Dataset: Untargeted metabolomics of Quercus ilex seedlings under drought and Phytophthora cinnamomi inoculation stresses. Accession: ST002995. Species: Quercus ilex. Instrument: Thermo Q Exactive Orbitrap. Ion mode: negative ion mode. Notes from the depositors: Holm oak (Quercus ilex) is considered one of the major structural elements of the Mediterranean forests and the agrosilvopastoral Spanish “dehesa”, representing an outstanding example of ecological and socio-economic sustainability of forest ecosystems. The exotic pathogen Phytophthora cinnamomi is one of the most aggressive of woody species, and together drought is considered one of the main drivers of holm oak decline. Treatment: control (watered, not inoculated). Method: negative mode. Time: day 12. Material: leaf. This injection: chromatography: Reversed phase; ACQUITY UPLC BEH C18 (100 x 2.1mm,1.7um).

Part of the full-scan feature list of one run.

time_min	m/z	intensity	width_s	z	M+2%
6.03	743.234	1.4e6	4	1	-
6.03	551.270	1.2e6	4	-	-
6.03	503.177	1.0e6	3	-	-
6.03	579.264	6.3e5	4	-	-
6.03	639.249	5.7e5	5	-	-
6.04	130.944	4.2e6	10	-	-
6.04	537.161	2.4e6	4	1	-
6.04	419.134	2.3e6	3	-	-
6.04	533.127	2.3e6	3	1	-
6.04	505.169	1.9e6	3	1	-
6.04	429.153	1.7e6	6	1	-
6.04	651.154	1.7e6	4	1	-
6.04	367.152	1.2e6	6	1	31
6.04	393.155	1.1e6	3	-	-
6.04	443.169	8.3e5	3	-	-
6.04	605.149	8.1e5	4	-	-
6.04	319.176	7.4e5	3	-	-
6.04	635.137	7.1e5	4	-	-
6.04	429.104	6.7e5	3	-	-
6.04	535.202	5.7e5	6	-	-
6.04	827.277	5.2e5	3	-	-
6.05	473.130	2.4e6	3	1	-
6.05	112.982	2.2e6	29	-	-
6.05	497.224	1.6e6	3	1	-
6.05	465.233	1.2e6	3	1	-
6.05	501.212	9.8e5	4	-	-
6.05	423.296	9.4e5	4	-	-
6.05	255.124	4.8e5	3	-	-
6.07	403.161	3.6e6	4	1	-
6.07	539.174	3.5e6	4	-	-
6.07	417.140	1.3e6	3	-	-
6.07	525.218	5.9e5	6	-	-
6.08	431.192	4.9e6	8	1	-
6.08	517.190	3.9e6	4	1	-
6.08	499.180	3.5e6	7	1	-
6.08	451.207	2.5e6	4	-	-
6.08	549.101	2.2e6	3	-	-
6.08	465.119	1.3e6	3	-	-
6.08	551.213	1.0e6	3	-	-
6.08	585.176	8.0e5	9	-	-
6.08	569.161	6.4e5	3	-	-
6.08	433.150	6.3e5	3	-	-
6.08	493.171	5.9e5	2	-	-
6.08	548.183	4.8e5	4	-	-
6.09	519.171	3.4e6	4	1	21
6.09	319.139	3.0e6	3	1	-
6.09	547.239	2.8e6	4	1	-
6.09	615.226	1.3e6	3	1	-
6.09	587.234	9.4e5	5	-	-
6.09	587.159	8.9e5	3	-	-
6.09	555.171	8.9e5	4	-	-
6.09	563.195	8.6e5	10	-	-
6.09	525.197	7.7e5	4	-	-
6.11	523.218	3.2e6	4	1	-
6.11	515.175	1.5e6	4	1	-
6.11	511.145	1.3e6	3	-	-
6.11	485.179	1.2e6	3	-	-
6.11	637.211	8.9e5	4	1	-
6.11	515.212	8.4e5	4	-	-
6.11	665.242	7.5e5	4	-	-
6.11	564.409	7.4e5	3	-	-
6.11	355.103	6.9e5	3	-	-
6.11	545.164	6.4e5	4	-	-
6.12	447.093	3.5e6	4	1	-
6.12	662.390	3.0e6	3	1	-
6.12	682.348	2.5e6	3	1	-
6.12	627.408	2.2e6	3	1	-
6.12	635.253	1.6e6	5	1	-
6.12	505.193	1.4e6	4	-	-
6.12	651.096	1.3e6	4	-	-
6.12	727.091	1.3e6	4	-	-
6.12	665.091	9.7e5	4	-	-
6.12	676.395	9.6e5	3	-	-
6.12	503.140	8.6e5	4	-	-
6.12	491.213	7.5e5	7	1	-
6.12	573.180	7.1e5	4	-	-
6.12	674.255	5.0e5	4	1	-
6.14	537.255	4.3e6	4	1	-
6.14	393.176	2.4e6	5	1	-
6.14	214.145	2.1e6	4	-	-
6.14	461.164	1.6e6	6	-	-
6.14	541.174	1.3e6	3	-	-
6.14	569.184	1.1e6	4	-	-
6.14	643.130	7.3e5	4	-	-
6.14	671.198	7.1e5	3	-	-
6.14	627.099	6.5e5	3	1	-
6.15	813.297	3.4e6	4	1	-
6.15	603.245	2.1e6	4	1	-
6.15	521.202	1.5e6	3	1	-
6.15	649.250	1.4e6	4	1	-
6.15	413.181	1.3e6	4	-	-
6.15	481.169	1.1e6	4	-	-
6.15	413.109	1.1e6	3	-	-
6.15	429.176	1.0e6	5	-	-
6.15	635.196	8.1e5	4	-	-
6.15	555.228	7.9e5	4	-	-
6.15	313.093	6.4e5	3	-	-
6.15	387.119	5.8e5	4	-	-
6.15	112.420	5.5e5	6	-	-
6.15	497.145	4.8e5	3	-	-
6.16	549.122	3.9e6	4	1	-
6.16	525.161	2.1e6	4	1	-
6.16	465.119	1.9e6	4	1	-
6.16	447.057	1.9e6	4	1	-
6.16	551.270	1.3e6	7	1	-
6.16	593.148	9.1e5	3	-	-
6.16	619.258	6.0e5	4	-	-
6.16	449.109	5.5e5	3	-	-
6.16	745.271	4.9e5	3	-	-
6.16	605.166	4.8e5	4	-	-
6.18	435.129	3.2e6	3	1	-
6.18	481.135	3.2e6	3	1	-
6.18	403.114	1.3e6	4	-	-
6.18	423.296	1.2e6	4	1	-
6.18	212.911	1.1e6	65	-	-
6.18	503.117	9.9e5	3	-	-
6.18	701.266	9.8e5	3	-	-
6.18	441.198	9.4e5	4	-	-
6.18	446.172	7.5e5	5	-	-
6.18	363.072	6.9e5	3	-	-
6.18	533.106	6.0e5	3	-	-
6.18	553.192	5.7e5	3	-	-
6.18	623.234	5.0e5	3	-	-
6.19	473.166	3.6e6	4	1	-
6.19	569.224	2.8e6	4	1	-
6.19	421.280	2.0e6	4	1	-
6.19	617.223	2.0e6	3	1	-
6.19	389.124	1.2e6	3	-	-
6.19	639.204	9.2e5	5	-	-
6.19	541.154	8.6e5	5	-	-
6.19	489.268	8.1e5	4	-	-
6.19	530.224	7.2e5	3	-	-
6.19	429.153	6.9e5	4	-	-
6.19	553.249	6.2e5	5	-	-
6.19	669.195	5.6e5	3	-	-
6.19	427.160	5.1e5	5	-	-
6.20	403.161	2.9e6	5	1	-
6.20	505.099	2.7e6	4	-	-
6.20	112.982	2.5e6	16	-	-
6.20	591.227	1.9e6	5	1	-
6.20	537.198	1.7e6	7	-	-
6.20	379.197	1.7e6	4	1	-
6.20	537.179	1.6e6	3	-	-
6.20	587.234	1.5e6	4	-	-
6.20	563.234	1.3e6	5	1	-
6.20	157.087	1.2e6	3	-	-
6.20	521.166	1.0e6	4	1	-
6.20	411.127	9.6e5	3	-	-
6.20	183.102	8.3e5	5	-	-
6.20	297.134	7.2e5	3	-	-
6.20	301.129	5.3e5	5	-	-
6.20	225.077	4.8e5	3	-	-
6.22	467.168	3.9e6	3	1	-
6.22	507.208	3.8e6	7	1	-
6.22	603.185	3.0e6	4	1	-
6.22	531.184	2.7e6	5	-	-
6.22	473.202	2.0e6	3	1	-
6.22	541.186	1.6e6	3	-	-
6.22	501.143	1.5e6	3	1	-
6.22	507.187	1.3e6	4	1	-
6.22	557.223	1.3e6	8	1	-
6.22	289.111	1.1e6	4	-	-
6.22	808.591	9.9e5	3	-	-
6.22	432.186	8.6e5	3	-	-
6.22	131.944	7.3e5	22	-	-
6.22	631.201	7.1e5	6	1	-
6.22	577.249	7.1e5	4	-	-
6.22	457.171	6.8e5	5	-	-
6.22	575.234	6.7e5	5	-	-
6.22	568.204	6.5e5	5	-	-
6.22	511.218	5.7e5	4	-	-
6.22	317.114	5.6e5	4	-	-
6.22	615.188	5.6e5	3	-	-
6.22	99.926	5.4e5	56	-	-
6.23	585.218	4.1e6	3	1	-
6.23	203.129	3.4e6	3	-	-
6.23	449.166	2.2e6	3	-	-
6.23	571.164	9.8e5	5	-	-
6.23	601.212	9.5e5	4	-	-
6.23	557.186	6.2e5	4	-	-
6.23	481.192	6.0e5	3	-	-
6.23	495.130	5.5e5	5	-	-
6.23	637.159	5.4e5	3	-	-
6.23	461.073	5.3e5	4	-	-
6.23	535.202	5.2e5	4	-	-
6.25	607.200	4.1e6	4	1	-
6.25	613.119	3.4e6	4	1	-
6.25	637.189	2.4e6	3	-	-
6.25	575.190	2.0e6	5	1	28
6.25	515.080	1.4e6	4	-	-
6.25	249.080	1.3e6	3	-	-
6.25	533.187	1.3e6	4	-	-
6.25	629.245	1.3e6	3	-	-
6.25	495.172	1.2e6	3	-	-
6.25	589.159	9.0e5	4	1	-
6.25	371.134	8.4e5	3	-	-
6.25	443.154	7.6e5	4	-	-
6.25	545.070	6.6e5	4	-	-
6.25	602.212	6.4e5	4	-	-
6.25	417.140	6.3e5	3	-	-
6.25	451.182	5.6e5	4	-	-
6.25	823.303	5.0e5	3	-	-
6.26	501.234	2.8e6	4	1	-
6.26	485.127	2.8e6	4	-	-
6.26	561.216	1.6e6	7	1	-
6.26	857.302	1.6e6	6	1	23
6.26	529.228	1.6e6	4	-	-
6.26	501.196	1.5e6	7	-	-
6.26	671.166	1.2e6	4	-	-
6.26	615.265	1.1e6	5	1	-
6.26	583.202	9.3e5	5	-	-
6.26	561.085	7.3e5	4	-	-
6.26	503.213	5.7e5	4	-	-
6.26	113.557	5.3e5	13	-	-
6.26	597.216	5.1e5	5	-	-
6.26	112.418	5.1e5	13	-	-
6.26	437.166	5.0e5	3	-	-
6.27	503.140	3.6e6	3	-	-
6.27	583.109	2.6e6	4	1	-
6.27	393.176	1.9e6	4	1	-
6.27	191.035	1.9e6	3	-	-
6.27	533.223	1.7e6	4	1	-
6.27	743.234	1.3e6	3	1	-
6.27	615.227	1.0e6	6	1	-
6.27	731.277	8.4e5	3	-	-
6.27	532.185	7.6e5	7	-	-
6.27	515.174	7.5e5	6	-	-
6.27	601.249	6.7e5	4	-	-
6.27	723.229	5.3e5	4	-	-
6.27	553.192	5.1e5	4	-	-
6.27	657.216	5.0e5	5	-	-
6.29	347.171	4.3e6	4	1	-
6.29	665.170	3.5e6	3	1	-
6.29	387.091	2.7e6	5	1	-
6.29	605.242	2.3e6	3	1	-
6.29	461.164	1.6e6	4	1	-
6.29	475.218	1.5e6	4	1	-
6.29	175.025	1.4e6	4	-	-
6.29	565.250	1.2e6	15	-	-
6.29	635.231	1.1e6	3	-	-
6.29	211.097	1.1e6	4	-	-
6.29	611.159	7.6e5	4	-	-
6.29	565.156	7.3e5	10	1	-
6.29	551.177	6.3e5	6	-	-
6.29	405.119	6.1e5	3	-	-
6.29	587.250	5.3e5	4	-	-
6.29	545.185	4.9e5	5	-	-
6.30	645.276	1.2e6	4	1	-
6.30	579.227	9.8e5	5	1	-
6.30	519.111	8.8e5	3	-	-
6.30	775.281	8.1e5	4	-	-
6.30	747.286	6.0e5	9	1	-
6.30	512.243	5.9e5	6	-	-
6.31	130.944	4.5e6	7	-	-
6.31	591.096	3.5e6	4	1	-
6.31	545.091	2.3e6	4	1	-
6.31	525.255	2.1e6	3	-	-
6.31	145.087	1.9e6	6	-	-
6.31	507.278	1.4e6	7	1	-
6.31	512.203	1.2e6	4	-	-
6.31	517.156	8.5e5	5	-	-
6.31	623.194	8.5e5	5	-	-
6.31	509.166	8.2e5	3	-	-
6.31	575.080	8.1e5	5	-	-
6.31	433.169	7.7e5	7	-	-
6.31	450.206	7.1e5	5	-	-
6.31	499.143	5.7e5	4	-	-
6.31	593.243	5.4e5	6	-	-
6.31	609.055	5.4e5	3	-	-
6.33	204.946	3.3e6	4	-	-
6.33	417.082	2.6e6	4	1	-
6.33	555.224	2.6e6	7	1	-
6.33	563.234	2.1e6	4	1	52
6.33	206.943	2.0e6	4	-	-
6.33	463.219	1.7e6	4	-	-
6.33	491.083	1.2e6	3	-	-
6.33	439.291	1.1e6	7	1	-
6.33	507.244	1.0e6	7	1	-
6.33	287.150	9.6e5	3	-	-
6.33	441.138	8.6e5	5	-	-
6.33	599.234	7.6e5	5	1	86
6.33	431.155	6.9e5	6	-	-
6.33	531.206	6.6e5	4	-	-
6.34	685.232	3.6e6	4	1	-
6.34	517.228	1.6e6	3	-	-
6.34	669.217	1.2e6	3	-	-
6.34	505.172	8.5e5	3	-	-
6.34	631.222	8.5e5	3	-	-
6.34	487.161	7.2e5	3	-	-
6.34	333.155	6.1e5	4	-	-
6.34	671.232	5.3e5	3	-	-
6.34	601.154	4.8e5	3	-	-
6.35	585.218	3.2e6	4	1	-
6.35	441.197	2.3e6	4	1	-
6.35	571.239	2.1e6	4	1	-
6.35	551.271	1.3e6	5	1	-
6.35	423.296	1.3e6	5	1	-
6.35	745.271	1.3e6	5	1	-
6.35	509.184	1.1e6	2	-	-
6.35	491.284	7.3e5	4	-	-
6.35	521.223	6.8e5	11	1	-
6.35	145.931	5.6e5	140	-	-
6.35	535.239	5.5e5	5	-	-
6.35	491.155	5.4e5	3	-	-
6.35	263.129	5.1e5	3	-	-
6.35	791.276	4.8e5	5	-	-
6.37	417.213	3.3e6	3	1	-
6.37	485.201	2.0e6	3	1	-
6.37	365.181	1.2e6	7	1	-
6.37	533.187	1.0e6	4	-	-
6.37	535.181	9.5e5	3	-	-
6.37	605.185	9.1e5	6	-	-
6.37	345.155	8.2e5	5	-	-
6.37	461.145	6.1e5	4	-	-
6.37	419.134	5.3e5	3	-	-
6.38	537.198	3.0e6	4	1	-
6.38	241.108	2.6e6	4	1	-
6.38	517.171	1.2e6	3	-	-
6.38	659.235	1.1e6	3	-	-
6.38	583.333	1.1e6	4	1	-
6.38	487.182	9.9e5	5	1	-
6.38	435.223	7.2e5	6	-	-
6.38	661.213	7.0e5	7	-	-
6.38	469.184	6.6e5	6	-	-
6.38	571.218	6.3e5	3	-	-
6.38	537.327	6.3e5	3	-	-
6.38	254.926	5.3e5	11	-	-
6.40	110.976	3.1e6	20	-	-
6.40	511.181	2.9e6	4	1	-
6.40	517.191	1.7e6	4	-	-
6.40	633.255	1.7e6	4	1	22
6.40	395.192	1.4e6	5	-	-
6.40	461.072	1.2e6	5	-	-
6.40	509.202	1.2e6	5	1	-
6.40	569.223	1.1e6	3	-	-
6.40	451.182	1.1e6	3	-	-
6.40	463.180	9.2e5	5	-	-
6.40	805.292	8.8e5	3	-	-
6.40	197.963	7.4e5	15	-	-
6.41	384.935	3.9e6	8	1	-
6.41	328.025	2.9e6	4	1	-
6.41	461.203	2.7e6	4	1	-
6.41	115.920	2.6e6	22	1	-
6.41	512.203	2.5e6	5	1	-
6.41	501.161	1.7e6	3	1	-
6.41	533.223	1.4e6	5	-	-
6.41	567.265	1.3e6	4	-	-
6.41	283.028	9.7e5	3	-	-
6.41	451.219	9.7e5	4	-	-
6.41	501.234	9.0e5	5	1	-
6.41	447.187	8.3e5	5	-	-
6.41	319.077	8.3e5	4	-	-
6.41	549.255	8.2e5	7	1	-
6.41	377.161	7.8e5	3	-	-
6.41	229.108	7.7e5	4	-	-
6.41	316.947	7.4e5	8	-	-
6.41	365.146	7.2e5	3	-	-
6.41	473.202	6.4e5	5	-	-
6.42	541.229	4.9e6	3	1	-
6.42	639.205	3.4e6	4	1	-
6.42	577.207	2.9e6	4	1	44
6.42	387.145	2.6e6	3	1	-
6.42	481.229	2.3e6	5	-	-
6.42	101.934	1.7e6	22	-	-
6.42	451.140	1.6e6	3	-	-
6.42	595.222	1.3e6	3	-	-
6.42	673.180	1.3e6	4	1	18
6.42	383.132	1.2e6	4	-	-
6.42	417.176	1.2e6	5	-	-
6.42	623.195	1.1e6	4	-	-
6.42	659.165	1.1e6	4	-	-
6.42	585.349	1.1e6	6	1	-
6.42	251.090	1.1e6	5	-	-
6.42	451.161	1.0e6	3	-	-
6.42	604.224	8.9e5	3	-	-
6.42	699.250	6.8e5	3	-	-
6.42	413.122	6.3e5	4	-	-
6.42	118.927	5.9e5	70	-	-
6.42	609.216	5.8e5	5	-	-
6.42	549.217	5.8e5	7	-	-
6.42	389.181	5.7e5	4	-	-
6.42	559.218	5.5e5	3	-	-
6.42	539.342	5.0e5	4	-	-
6.42	407.265	5.0e5	3	-	-
6.44	485.127	1.3e6	4	-	-
6.44	525.197	1.0e6	5	1	-
6.44	419.229	9.4e5	5	-	-
6.44	501.138	8.5e5	5	-	-
6.44	761.299	8.4e5	2	-	-
6.44	510.226	7.5e5	8	-	-
6.44	519.207	7.1e5	8	-	-
6.44	821.287	5.4e5	5	-	-
6.44	113.556	5.1e5	6	-	-
6.44	653.336	4.8e5	5	-	-
6.45	653.206	3.2e6	4	1	-
6.45	287.050	1.9e6	4	-	-
6.45	675.286	1.3e6	7	1	-
6.45	317.040	1.1e6	3	-	-
6.45	575.191	1.0e6	4	-	-
6.45	607.199	9.3e5	4	-	-
